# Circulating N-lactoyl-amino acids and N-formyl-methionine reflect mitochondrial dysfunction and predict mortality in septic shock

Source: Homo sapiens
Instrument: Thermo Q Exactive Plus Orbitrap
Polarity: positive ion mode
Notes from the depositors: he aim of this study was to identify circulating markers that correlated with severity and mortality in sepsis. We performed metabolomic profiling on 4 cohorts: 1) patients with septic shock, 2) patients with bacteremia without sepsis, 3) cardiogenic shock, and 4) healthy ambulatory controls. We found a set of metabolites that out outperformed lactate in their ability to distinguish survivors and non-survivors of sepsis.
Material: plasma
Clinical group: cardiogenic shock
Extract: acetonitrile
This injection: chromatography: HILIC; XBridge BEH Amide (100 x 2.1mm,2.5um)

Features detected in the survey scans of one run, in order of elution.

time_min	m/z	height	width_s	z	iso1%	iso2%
1.86	225.999	8.8e4	11	-	-	-
1.86	394.295	7.5e4	7	-	-	-
1.86	396.311	7.4e4	6	-	-	-
1.86	333.075	6.4e4	10	-	-	-
1.86	641.308	6.3e4	14	-	-	-
1.86	155.107	5.5e4	11	-	-	-
1.86	172.097	5.3e4	33	-	-	-
1.86	474.190	4.9e4	14	-	-	-
1.86	498.108	4.8e4	6	-	-	-
1.86	161.071	4.5e4	5	-	-	-
1.86	237.069	4.2e4	12	-	-	-
1.86	187.144	4.1e4	7	-	-	-
1.86	490.291	3.9e4	5	-	-	-
1.86	97.065	3.9e4	35	-	-	-
1.88	192.159	8.1e5	21	1	9	-
1.88	370.295	6.0e5	11	-	-	-
1.88	287.053	1.1e5	9	-	-	-
1.88	605.237	1.0e5	11	-	-	-
1.88	141.066	9.5e4	11	-	-	-
1.88	349.139	8.7e4	24	-	-	-
1.88	330.246	6.9e4	9	-	-	-
1.88	392.278	6.8e4	7	-	-	-
1.88	506.360	6.2e4	28	-	-	-
1.88	188.092	6.1e4	12	-	-	-
1.88	726.560	5.9e4	15	-	-	-
1.88	744.302	5.4e4	22	-	-	-
1.88	196.097	5.1e4	14	-	-	-
1.88	355.263	4.9e4	26	-	-	-
1.88	387.253	4.5e4	10	-	-	-
1.88	442.161	4.3e4	6	-	-	-
1.88	208.057	3.8e4	9	-	-	-
1.88	599.249	3.7e4	32	-	-	-
1.88	592.470	3.5e4	6	-	-	-
1.90	190.090	3.2e5	12	-	-	-
1.90	149.071	9.1e4	18	-	-	-
1.90	144.982	7.6e4	65	-	-	-
1.90	804.552	6.1e4	14	-	-	-
1.90	226.073	4.9e4	15	-	-	-
1.90	313.154	4.2e4	9	-	-	-
1.90	303.101	4.2e4	11	-	-	-
1.90	108.044	4.2e4	11	-	-	-
1.90	182.069	4.1e4	9	-	-	-
1.92	135.092	1.2e5	17	-	-	-
1.92	199.144	9.2e4	14	-	-	-
1.92	222.099	4.4e4	7	-	-	-
1.92	132.068	3.9e4	9	-	-	-
1.92	915.810	3.7e4	17	-	-	-
1.94	332.106	3.8e4	21	-	-	-
1.96	225.069	4.8e5	15	-	-	-
1.96	298.097	1.7e5	16	-	-	-
1.96	161.018	5.0e4	11	-	-	-
1.96	171.113	4.7e4	15	-	-	-
1.96	170.071	4.5e4	17	-	-	-
1.96	215.110	4.5e4	9	-	-	-
1.96	582.295	4.4e4	9	-	-	-
1.98	195.123	8.1e5	11	1	8	-
1.98	546.355	7.4e5	29	1	32	-
1.98	239.149	4.2e5	14	1	13	-
1.98	223.053	2.7e5	18	-	-	-
1.98	566.321	1.8e5	15	1	34	-
1.98	158.060	1.7e5	21	-	-	-
1.98	133.101	1.7e5	16	-	-	-
1.98	173.071	1.6e5	27	-	-	-
1.98	256.175	1.4e5	14	-	-	-
1.98	522.223	9.3e4	28	-	-	-
1.98	562.327	9.2e4	10	-	-	-
1.98	388.254	7.8e4	17	-	-	-
1.98	876.798	7.5e4	33	1	52	-
1.98	600.281	7.5e4	83	-	-	-
1.98	283.175	7.1e4	14	-	-	-
1.98	283.122	6.1e4	12	-	-	-
1.98	178.090	5.8e4	11	-	-	-
1.98	217.106	5.6e4	35	-	-	-
1.98	227.175	5.1e4	12	-	-	-
1.98	545.126	5.0e4	26	-	-	-
1.98	202.144	4.9e4	23	-	-	-
1.98	170.042	4.8e4	6	-	-	-
1.98	147.055	4.4e4	35	-	-	-
1.98	833.649	4.3e4	12	-	-	-
1.98	835.664	3.7e4	12	-	-	-
2.00	185.120	1.7e5	15	-	-	-
2.00	300.201	1.3e5	15	-	-	-
2.00	174.112	1.1e5	27	-	-	-
2.00	162.112	9.7e4	12	-	-	-
2.00	560.311	7.0e4	11	-	-	-
2.00	119.090	6.7e4	22	-	-	-
2.00	216.069	6.6e4	10	-	-	-
2.00	239.077	6.2e4	21	-	-	-
2.00	571.358	5.5e4	26	-	-	-
2.00	184.170	4.9e4	9	-	-	-
2.00	327.008	4.2e4	29	-	-	-
2.00	188.128	4.2e4	9	-	-	-
2.00	114.055	3.6e4	16	-	-	-
2.03	127.095	1.6e5	13	-	-	-
2.03	185.138	1.5e5	10	-	-	-
2.03	165.066	1.3e5	12	-	-	-
2.03	344.228	8.9e4	12	-	-	-
2.03	208.113	7.9e4	11	-	-	-
2.03	476.306	5.8e4	16	-	-	-
2.03	133.086	5.5e4	20	-	-	-
2.03	138.066	4.8e4	28	-	-	-
2.03	228.232	4.5e4	89	-	-	-
2.03	296.135	3.7e4	12	-	-	-
2.05	185.121	2.0e5	9	-	-	-
2.05	72.081	1.8e5	68	-	-	-
2.05	226.180	1.4e5	23	-	-	-
2.05	98.060	1.3e5	21	-	-	-
2.05	432.280	6.5e4	16	-	-	-
2.05	337.142	6.4e4	31	-	-	-
2.05	167.118	6.0e4	12	-	-	-
2.07	151.096	5.0e5	12	1	8	-
2.07	143.118	3.7e5	13	1	11	-
2.07	186.126	1.8e5	13	-	-	-
2.07	89.060	8.0e4	12	-	-	-
2.07	184.067	3.7e4	24	-	-	-
2.09	207.110	8.5e5	12	-	-	-
2.09	125.107	7.9e5	13	1	9	-
2.09	244.191	1.3e5	23	-	-	-
2.09	168.123	1.1e5	11	-	-	-
2.09	79.021	9.1e4	11	-	-	-
2.09	627.534	7.2e4	11	-	-	-
2.09	410.326	5.1e4	22	-	-	-
2.09	905.593	4.4e4	7	-	-	-
2.09	129.052	3.9e4	7	-	-	-
2.11	251.175	7.8e5	16	1	14	-
2.11	223.084	1.6e5	13	-	-	-
2.11	780.455	1.5e5	12	1	48	-
2.11	230.084	1.2e5	13	-	-	-
2.11	462.201	1.1e5	33	-	-	-
2.11	478.197	9.7e4	39	1	31	-
2.11	317.150	9.3e4	40	-	-	-
2.11	250.093	5.6e4	11	-	-	-
2.11	254.084	4.2e4	20	-	-	-
2.11	808.485	3.7e4	11	-	-	-
2.11	155.081	3.4e4	24	-	-	-
2.13	185.117	8.3e4	16	-	-	-
2.13	173.128	7.8e4	13	-	-	-
2.13	806.468	3.6e4	8	-	-	-
2.15	333.144	1.7e5	24	1	26	-
2.15	804.455	5.4e4	12	-	-	-
2.15	592.469	4.5e4	10	-	-	-
2.15	81.070	3.7e4	24	-	-	-
2.17	75.055	3.5e5	11	-	-	-
2.17	130.159	3.2e5	6	-	-	-
2.17	124.897	7.1e4	15	-	-	-
2.17	520.207	4.7e4	19	-	-	-
2.17	497.373	4.5e4	17	-	-	-
2.17	101.035	3.6e4	24	-	-	-
2.17	352.165	3.5e4	22	-	-	-
2.19	658.286	2.7e5	27	1	35	-
2.19	167.074	2.0e5	11	-	-	-
2.19	138.091	1.4e5	12	-	-	-
2.19	220.060	1.3e5	15	-	-	-
2.19	478.329	8.9e4	18	-	-	-
2.19	543.129	8.1e4	24	-	-	-
2.19	126.895	7.5e4	17	-	-	-
2.19	548.371	5.7e4	24	-	-	-
2.19	251.128	5.2e4	22	-	-	-
2.19	239.139	4.7e4	22	-	-	-
2.19	149.063	4.5e4	11	-	-	-
2.19	466.329	4.2e4	5	-	-	-
2.19	572.370	4.1e4	23	-	-	-
2.19	302.096	3.8e4	10	-	-	-
2.21	104.071	5.4e5	10	-	-	-
2.21	359.221	4.3e5	24	1	32	-
2.21	480.344	4.2e5	26	-	-	-
2.21	510.355	3.7e5	27	1	30	-
2.21	307.201	2.1e5	19	1	22	-
2.21	194.104	1.8e5	11	-	-	-
2.21	123.047	1.1e5	10	-	-	-
2.21	194.092	9.7e4	8	-	-	-
2.21	164.074	9.3e4	10	-	-	-
2.21	496.388	8.8e4	28	-	-	-
2.21	195.113	5.7e4	13	-	-	-
2.21	163.086	5.0e4	10	-	-	-
2.21	105.037	4.5e4	6	-	-	-
2.21	167.081	4.0e4	18	-	-	-
2.21	331.267	3.8e4	17	-	-	-
2.23	494.324	9.7e5	26	1	29	-
2.23	568.339	8.0e5	28	1	35	-
2.23	154.063	2.9e5	13	1	9	-
2.23	228.077	8.3e4	12	-	-	-
2.23	128.071	8.1e4	27	-	-	-
2.23	350.071	6.2e4	16	-	-	-
2.23	527.379	5.5e4	26	-	-	-
2.23	496.399	4.7e4	21	-	-	-
2.23	484.092	4.4e4	17	-	-	-
2.23	226.107	3.5e4	18	-	-	-
2.25	136.039	6.3e5	4	-	-	-
2.25	130.159	4.7e5	12	-	-	-
2.25	520.380	7.1e4	27	-	-	-
2.25	497.381	6.6e4	17	-	-	-
2.25	211.108	5.1e4	10	-	-	-
2.25	295.122	4.8e4	12	-	-	-
2.25	392.287	4.6e4	28	-	-	-
2.25	172.133	4.6e4	13	-	-	-
2.25	502.328	4.2e4	8	-	-	-
2.25	590.322	4.1e4	11	-	-	-
2.25	352.068	3.9e4	22	-	-	-
2.27	438.297	6.0e4	27	-	-	-
